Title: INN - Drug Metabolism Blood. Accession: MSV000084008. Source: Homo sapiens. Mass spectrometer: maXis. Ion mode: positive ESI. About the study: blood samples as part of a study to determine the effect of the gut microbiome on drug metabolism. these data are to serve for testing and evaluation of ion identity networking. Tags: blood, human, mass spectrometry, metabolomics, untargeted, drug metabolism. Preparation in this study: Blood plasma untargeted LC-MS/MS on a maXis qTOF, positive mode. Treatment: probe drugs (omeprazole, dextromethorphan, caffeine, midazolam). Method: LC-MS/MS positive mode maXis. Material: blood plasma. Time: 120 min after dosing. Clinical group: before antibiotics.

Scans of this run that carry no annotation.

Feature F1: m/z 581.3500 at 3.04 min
x:165.0903 rel_int:8
x:175.0330 rel_int:5
x:202.9939 rel_int:6
x:218.9075 rel_int:7
x:228.8896 rel_int:8
x:241.0664 rel_int:5
x:266.7818 rel_int:7
x:277.0305 rel_int:6
x:341.1286 rel_int:6
x:344.9065 rel_int:5
x:376.9750 rel_int:10
x:433.0019 rel_int:8
x:462.8703 rel_int:6
x:467.0062 rel_int:6
x:502.0708 rel_int:5
x:518.7590 rel_int:5
x:529.1672 rel_int:11
x:549.1627 rel_int:6
x:562.1584 rel_int:9
x:579.2157 rel_int:9
x:579.3303 rel_int:6
x:581.3517 rel_int:100

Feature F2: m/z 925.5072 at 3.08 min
x:136.0777 rel_int:63
x:183.0814 rel_int:59
x:201.0889 rel_int:55
x:202.1213 rel_int:64
x:300.1227 rel_int:75
x:301.1474 rel_int:47
x:432.9175 rel_int:48
x:540.2712 rel_int:55
x:552.7798 rel_int:48
x:589.9153 rel_int:51
x:618.7391 rel_int:51
x:638.8851 rel_int:63
x:643.9936 rel_int:49
x:758.6854 rel_int:47
x:767.7927 rel_int:69
x:786.7797 rel_int:95
x:801.5930 rel_int:58
x:816.6660 rel_int:49
x:902.8339 rel_int:74
x:915.5219 rel_int:49
x:923.4696 rel_int:64
x:925.4990 rel_int:100

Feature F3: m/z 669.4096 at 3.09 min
x:102.0933 rel_int:44
x:139.0743 rel_int:72
x:223.0680 rel_int:52
x:312.9323 rel_int:64
x:315.0203 rel_int:78
x:324.1700 rel_int:54
x:382.9003 rel_int:88
x:388.2224 rel_int:74
x:396.8264 rel_int:56
x:444.1309 rel_int:44
x:466.9688 rel_int:62
x:477.7235 rel_int:100
x:530.2825 rel_int:66
x:531.8642 rel_int:46
x:532.7897 rel_int:60
x:552.8914 rel_int:60
x:586.9559 rel_int:60
x:587.1212 rel_int:78
x:614.1139 rel_int:60
x:622.0251 rel_int:100
x:622.0718 rel_int:62
x:623.0446 rel_int:60

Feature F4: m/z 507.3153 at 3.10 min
x:243.9111 rel_int:9
x:295.1531 rel_int:8
x:318.9916 rel_int:6
x:324.8429 rel_int:8
x:329.2113 rel_int:10
x:350.8777 rel_int:12
x:378.0070 rel_int:14
x:406.8529 rel_int:9
x:453.1981 rel_int:8
x:505.3017 rel_int:6
x:507.3125 rel_int:100

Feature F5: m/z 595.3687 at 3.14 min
x:156.9158 rel_int:8
x:195.0103 rel_int:5
x:303.7083 rel_int:5
x:343.9167 rel_int:6
x:344.1622 rel_int:5
x:383.3038 rel_int:7
x:386.8260 rel_int:7
x:421.3135 rel_int:9
x:447.3019 rel_int:7
x:462.8445 rel_int:6
x:470.2612 rel_int:7
x:482.0104 rel_int:6
x:482.8863 rel_int:7
x:514.2646 rel_int:7
x:514.8895 rel_int:5
x:549.8376 rel_int:7
x:553.3187 rel_int:9
x:555.2780 rel_int:6
x:558.2403 rel_int:7
x:574.1995 rel_int:8
x:593.3381 rel_int:6
x:595.3674 rel_int:100

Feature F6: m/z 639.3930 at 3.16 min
x:277.1421 rel_int:5
x:332.9783 rel_int:5
x:362.8051 rel_int:4
x:446.9907 rel_int:4
x:456.8544 rel_int:7
x:511.7795 rel_int:6
x:512.8574 rel_int:5
x:538.5033 rel_int:3
x:539.8096 rel_int:6
x:540.7590 rel_int:7
x:544.8167 rel_int:5
x:550.7990 rel_int:4
x:573.0286 rel_int:8
x:577.2652 rel_int:4
x:579.7739 rel_int:6
x:586.7490 rel_int:4
x:609.9283 rel_int:7
x:622.0491 rel_int:5
x:633.6661 rel_int:3
x:637.2436 rel_int:5
x:637.5049 rel_int:5
x:639.3905 rel_int:100

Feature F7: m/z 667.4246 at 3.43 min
x:168.1054 rel_int:9
x:311.2388 rel_int:6
x:320.8462 rel_int:5
x:384.1621 rel_int:7
x:422.9663 rel_int:6
x:425.1269 rel_int:7
x:459.8665 rel_int:6
x:477.1649 rel_int:8
x:489.1800 rel_int:7
x:490.2618 rel_int:6
x:502.7948 rel_int:7
x:530.2078 rel_int:8
x:534.9835 rel_int:7
x:538.1330 rel_int:7
x:539.9993 rel_int:6
x:583.9237 rel_int:7
x:594.2160 rel_int:6
x:594.9541 rel_int:7
x:596.8334 rel_int:6
x:622.0273 rel_int:9
x:629.2272 rel_int:6
x:667.4212 rel_int:100

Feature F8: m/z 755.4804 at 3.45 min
x:120.0842 rel_int:6
x:151.0859 rel_int:7
x:159.0949 rel_int:6
x:176.1196 rel_int:6
x:186.1343 rel_int:7
x:201.0917 rel_int:6
x:226.1562 rel_int:8
x:237.1092 rel_int:7
x:299.1706 rel_int:6
x:322.1848 rel_int:6
x:376.2100 rel_int:6
x:400.1587 rel_int:8
x:436.9753 rel_int:6
x:552.0353 rel_int:6
x:561.6173 rel_int:7
x:564.1012 rel_int:7
x:568.7545 rel_int:8
x:570.2919 rel_int:6
x:648.9171 rel_int:6
x:723.3661 rel_int:10
x:739.4877 rel_int:10
x:755.4763 rel_int:100

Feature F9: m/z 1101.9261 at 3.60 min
x:136.0790 rel_int:32
x:138.0575 rel_int:53
x:204.0926 rel_int:53
x:248.1243 rel_int:43
x:287.1379 rel_int:20
x:416.2144 rel_int:64
x:417.2156 rel_int:30
x:438.2096 rel_int:24
x:953.1983 rel_int:23
x:955.4987 rel_int:21
x:1053.8389 rel_int:24
x:1058.2650 rel_int:19
x:1076.6730 rel_int:30
x:1080.1705 rel_int:20
x:1086.8553 rel_int:22
x:1088.2981 rel_int:27
x:1090.8953 rel_int:25
x:1094.9182 rel_int:23
x:1098.2643 rel_int:21
x:1099.6085 rel_int:23
x:1100.3884 rel_int:27
x:1101.9304 rel_int:100

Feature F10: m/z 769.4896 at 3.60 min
x:82.0670 rel_int:12
x:84.0827 rel_int:13
x:86.0978 rel_int:20
x:110.0653 rel_int:17
x:129.1024 rel_int:35
x:130.0644 rel_int:12
x:147.0740 rel_int:13
x:159.0833 rel_int:14
x:187.0883 rel_int:28
x:288.1480 rel_int:13
x:416.7454 rel_int:15
x:482.3358 rel_int:13
x:580.9422 rel_int:12
x:583.0021 rel_int:14
x:630.8944 rel_int:12
x:643.9789 rel_int:12
x:679.0974 rel_int:13
x:689.8906 rel_int:14
x:700.3511 rel_int:13
x:726.2322 rel_int:23
x:767.4611 rel_int:21
x:769.4902 rel_int:100

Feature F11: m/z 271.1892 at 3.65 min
x:106.0864 rel_int:3
x:129.9824 rel_int:2
x:187.1494 rel_int:2
x:195.1409 rel_int:2
x:203.2360 rel_int:2
x:242.9240 rel_int:3
x:248.1242 rel_int:1
x:253.8377 rel_int:2
x:255.1625 rel_int:4
x:271.1899 rel_int:100

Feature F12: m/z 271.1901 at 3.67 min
x:188.9204 rel_int:9
x:240.2309 rel_int:9
x:253.1425 rel_int:7
x:254.0915 rel_int:6
x:255.1468 rel_int:7
x:255.1654 rel_int:12
x:256.2663 rel_int:6
x:271.1917 rel_int:100

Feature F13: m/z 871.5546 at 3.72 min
x:83.0210 rel_int:13
x:86.0984 rel_int:12
x:185.1150 rel_int:13
x:208.0825 rel_int:13
x:256.0546 rel_int:12
x:376.8503 rel_int:13
x:431.2057 rel_int:13
x:503.4385 rel_int:13
x:515.2281 rel_int:12
x:577.8344 rel_int:12
x:581.2648 rel_int:12
x:684.3677 rel_int:12
x:719.3275 rel_int:12
x:750.1013 rel_int:13
x:755.2094 rel_int:13
x:799.4143 rel_int:14
x:816.8807 rel_int:13
x:833.7065 rel_int:13
x:845.3039 rel_int:15
x:868.4518 rel_int:12
x:868.9415 rel_int:22
x:871.5563 rel_int:100

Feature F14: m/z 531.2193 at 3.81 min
x:191.9325 rel_int:8
x:196.8708 rel_int:8
x:201.2350 rel_int:6
x:205.1385 rel_int:12
x:216.1320 rel_int:13
x:256.9611 rel_int:12
x:309.1806 rel_int:10
x:330.8986 rel_int:9
x:344.9104 rel_int:10
x:355.1873 rel_int:6
x:356.1842 rel_int:14
x:403.8441 rel_int:6
x:410.0957 rel_int:11
x:436.8853 rel_int:6
x:443.1407 rel_int:6
x:469.1726 rel_int:8
x:485.8865 rel_int:11
x:489.2172 rel_int:8
x:494.2764 rel_int:10
x:495.0834 rel_int:6
x:511.1837 rel_int:6
x:531.2158 rel_int:100

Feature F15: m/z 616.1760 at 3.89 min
x:80.9423 rel_int:8
x:134.0885 rel_int:8
x:242.9678 rel_int:9
x:245.9288 rel_int:12
x:267.9440 rel_int:9
x:274.9252 rel_int:8
x:311.9399 rel_int:8
x:317.3718 rel_int:9
x:333.1618 rel_int:9
x:340.9313 rel_int:8
x:349.9644 rel_int:8
x:415.9844 rel_int:7
x:441.9844 rel_int:7
x:475.9888 rel_int:13
x:484.0040 rel_int:12
x:540.0149 rel_int:7
x:548.8304 rel_int:9
x:557.1547 rel_int:25
x:572.9999 rel_int:8
x:588.9147 rel_int:10
x:614.1658 rel_int:11
x:616.1713 rel_int:100

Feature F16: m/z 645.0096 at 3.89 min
x:221.0037 rel_int:40
x:266.8652 rel_int:86
x:312.9020 rel_int:48
x:320.2651 rel_int:71
x:359.2215 rel_int:52
x:361.1402 rel_int:71
x:376.8469 rel_int:76
x:389.3241 rel_int:67
x:491.2796 rel_int:74
x:492.5186 rel_int:40
x:511.1209 rel_int:38
x:516.6959 rel_int:76
x:518.8785 rel_int:100
x:525.7314 rel_int:48
x:530.7377 rel_int:67
x:531.2997 rel_int:40
x:545.4803 rel_int:45
x:575.2897 rel_int:50
x:582.8056 rel_int:38
x:605.3411 rel_int:52
x:612.9198 rel_int:60
x:643.4752 rel_int:71

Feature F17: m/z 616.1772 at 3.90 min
x:133.0986 rel_int:2
x:177.1076 rel_int:2
x:250.9077 rel_int:2
x:267.9436 rel_int:3
x:289.9432 rel_int:6
x:310.2425 rel_int:3
x:316.9545 rel_int:2
x:331.9513 rel_int:5
x:409.0718 rel_int:2
x:432.8192 rel_int:3
x:470.8909 rel_int:2
x:486.9024 rel_int:2
x:498.1518 rel_int:7
x:540.0043 rel_int:3
x:543.1603 rel_int:3
x:555.1708 rel_int:4
x:557.1624 rel_int:19
x:558.1710 rel_int:3
x:569.7948 rel_int:2
x:588.3322 rel_int:2
x:614.1832 rel_int:9
x:616.1777 rel_int:100

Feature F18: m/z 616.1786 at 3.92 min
x:168.9384 rel_int:1
x:198.8871 rel_int:1
x:224.9188 rel_int:1
x:243.1518 rel_int:1
x:247.9455 rel_int:1
x:332.9370 rel_int:1
x:394.0797 rel_int:1
x:480.2154 rel_int:1
x:485.9030 rel_int:2
x:498.1503 rel_int:3
x:499.1540 rel_int:2
x:500.1553 rel_int:2
x:540.0107 rel_int:1
x:556.1852 rel_int:1
x:557.1644 rel_int:15
x:558.1641 rel_int:7
x:580.2475 rel_int:2
x:580.8550 rel_int:1
x:592.9678 rel_int:1
x:602.1945 rel_int:1
x:614.1730 rel_int:6
x:616.1769 rel_int:100

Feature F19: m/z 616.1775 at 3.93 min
x:173.0776 rel_int:1
x:176.0410 rel_int:1
x:191.9559 rel_int:1
x:255.7595 rel_int:1
x:291.9368 rel_int:1
x:323.1451 rel_int:1
x:403.9120 rel_int:1
x:438.2950 rel_int:1
x:455.9945 rel_int:1
x:497.1498 rel_int:2
x:498.1509 rel_int:7
x:499.1546 rel_int:6
x:500.1681 rel_int:1
x:540.0088 rel_int:1
x:555.1724 rel_int:2
x:556.1786 rel_int:1
x:557.1636 rel_int:16
x:558.1671 rel_int:11
x:572.0301 rel_int:1
x:599.2554 rel_int:2
x:614.1779 rel_int:8
x:616.1790 rel_int:100

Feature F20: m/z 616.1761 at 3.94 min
x:87.0455 rel_int:1
x:101.0551 rel_int:1
x:121.0974 rel_int:1
x:212.9158 rel_int:1
x:254.9249 rel_int:1
x:269.9445 rel_int:2
x:331.0654 rel_int:1
x:336.9479 rel_int:1
x:350.8827 rel_int:1
x:480.3451 rel_int:1
x:483.1227 rel_int:1
x:498.1498 rel_int:4
x:499.1509 rel_int:2
x:502.2441 rel_int:1
x:512.7708 rel_int:1
x:527.1115 rel_int:1
x:537.6858 rel_int:1
x:557.1633 rel_int:14
x:558.1627 rel_int:6
x:595.1930 rel_int:1
x:614.1806 rel_int:5
x:616.1778 rel_int:100

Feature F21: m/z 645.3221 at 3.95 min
x:217.0324 rel_int:10
x:282.8651 rel_int:8
x:364.4062 rel_int:7
x:380.2974 rel_int:9
x:383.2000 rel_int:7
x:419.0045 rel_int:8
x:469.2993 rel_int:80
x:470.2969 rel_int:18
x:471.3137 rel_int:7
x:473.0602 rel_int:8
x:474.8070 rel_int:6
x:506.6504 rel_int:6
x:511.3034 rel_int:15
x:512.3214 rel_int:6
x:536.7859 rel_int:6
x:537.3498 rel_int:8
x:570.2615 rel_int:6
x:600.7959 rel_int:7
x:623.3769 rel_int:18
x:627.9648 rel_int:7
x:635.3419 rel_int:8
x:645.3158 rel_int:100

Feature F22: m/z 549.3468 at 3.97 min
x:87.0792 rel_int:12
x:89.0573 rel_int:12
x:103.0752 rel_int:9
x:117.0555 rel_int:12
x:118.0970 rel_int:13
x:206.1311 rel_int:8
x:220.1574 rel_int:12
x:265.0884 rel_int:11
x:295.1147 rel_int:14
x:331.0339 rel_int:12
x:357.7486 rel_int:8
x:368.8436 rel_int:10
x:429.1974 rel_int:14
x:469.2809 rel_int:9
x:485.2178 rel_int:9
x:509.0456 rel_int:9
x:512.3054 rel_int:12
x:513.6938 rel_int:8
x:515.3232 rel_int:15
x:530.2090 rel_int:9
x:546.3289 rel_int:10
x:549.3448 rel_int:100

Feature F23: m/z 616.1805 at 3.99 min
x:227.9242 rel_int:3
x:248.9827 rel_int:2
x:333.1994 rel_int:2
x:425.0039 rel_int:3
x:455.9807 rel_int:2
x:478.0060 rel_int:3
x:493.5893 rel_int:3
x:498.1470 rel_int:10
x:500.4814 rel_int:2
x:512.1640 rel_int:2
x:538.7466 rel_int:3
x:540.0112 rel_int:2
x:549.5112 rel_int:2
x:557.1624 rel_int:21
x:558.0156 rel_int:3
x:558.1648 rel_int:2
x:558.1960 rel_int:4
x:572.1555 rel_int:6
x:594.0227 rel_int:3
x:614.0131 rel_int:2
x:614.1752 rel_int:9
x:616.1749 rel_int:100

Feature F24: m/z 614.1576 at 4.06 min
x:132.9861 rel_int:39
x:133.0880 rel_int:47
x:161.1163 rel_int:32
x:292.9529 rel_int:33
x:297.0200 rel_int:27
x:386.7958 rel_int:27
x:392.8127 rel_int:30
x:437.1985 rel_int:27
x:485.1413 rel_int:52
x:496.7880 rel_int:33
x:498.1429 rel_int:40
x:526.1409 rel_int:28
x:528.5224 rel_int:28
x:528.7573 rel_int:34
x:557.1619 rel_int:100
x:558.1643 rel_int:52
x:563.8929 rel_int:36
x:572.1527 rel_int:34
x:573.1461 rel_int:73
x:592.1310 rel_int:32
x:599.4432 rel_int:46
x:607.9180 rel_int:30

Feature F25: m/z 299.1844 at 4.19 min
x:95.0882 rel_int:7
x:123.1079 rel_int:8
x:174.2108 rel_int:7
x:216.8928 rel_int:10
x:216.9809 rel_int:10
x:249.1905 rel_int:9
x:251.9611 rel_int:10
x:253.1828 rel_int:13
x:259.1307 rel_int:8
x:282.2800 rel_int:8
x:286.9468 rel_int:5
x:299.1866 rel_int:100

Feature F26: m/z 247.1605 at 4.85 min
x:115.9655 rel_int:6
x:124.0864 rel_int:100
x:158.8924 rel_int:10
x:165.1151 rel_int:6
x:182.8945 rel_int:4
x:183.0321 rel_int:4
x:189.1131 rel_int:14
x:207.1483 rel_int:7
x:212.1474 rel_int:8
x:221.0977 rel_int:7

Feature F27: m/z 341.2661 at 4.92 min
x:101.0323 rel_int:10
x:154.0228 rel_int:6
x:155.0588 rel_int:7
x:216.9238 rel_int:7
x:281.0972 rel_int:7
x:285.1479 rel_int:5
x:302.8133 rel_int:7
x:341.2676 rel_int:100

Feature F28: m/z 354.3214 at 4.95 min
x:77.0029 rel_int:16
x:78.0068 rel_int:8
x:81.0688 rel_int:9
x:97.1030 rel_int:11
x:99.0443 rel_int:7
x:99.0599 rel_int:7
x:113.0786 rel_int:8
x:115.0744 rel_int:10
x:117.0747 rel_int:9
x:118.0693 rel_int:11
x:124.0869 rel_int:7
x:129.0739 rel_int:23
x:131.0897 rel_int:21
x:149.0985 rel_int:7
x:154.1732 rel_int:7
x:176.9877 rel_int:10
x:295.2812 rel_int:11
x:313.2976 rel_int:17
x:314.2920 rel_int:8
x:331.3039 rel_int:100
x:334.7526 rel_int:7
x:354.3228 rel_int:31

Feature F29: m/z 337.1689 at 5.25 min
x:156.0082 rel_int:13
x:157.0196 rel_int:11
x:166.9991 rel_int:10
x:176.9867 rel_int:10
x:179.1817 rel_int:16
x:181.0246 rel_int:11
x:182.9909 rel_int:12
x:184.9915 rel_int:11
x:190.0270 rel_int:12
x:199.0005 rel_int:15
x:209.0790 rel_int:11
x:213.0170 rel_int:16
x:215.0051 rel_int:10
x:218.8638 rel_int:13
x:227.0361 rel_int:10
x:229.0383 rel_int:14
x:265.2539 rel_int:13
x:321.3180 rel_int:11
x:335.1691 rel_int:10
x:335.2035 rel_int:10
x:335.2274 rel_int:12
x:337.1678 rel_int:100

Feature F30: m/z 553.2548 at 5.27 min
x:80.9477 rel_int:9
x:170.9926 rel_int:7
x:213.1004 rel_int:8
x:252.8758 rel_int:8
x:256.1559 rel_int:6
x:277.7857 rel_int:10
x:283.1535 rel_int:10
x:288.8501 rel_int:5
x:312.3084 rel_int:11
x:324.7875 rel_int:10
x:353.2854 rel_int:7
x:384.7252 rel_int:5
x:387.1828 rel_int:5
x:414.2075 rel_int:9
x:453.2067 rel_int:6
x:514.6656 rel_int:6
x:550.6274 rel_int:28
x:550.9562 rel_int:5
x:551.3931 rel_int:5
x:551.6055 rel_int:6
x:551.6576 rel_int:5
x:553.2555 rel_int:100
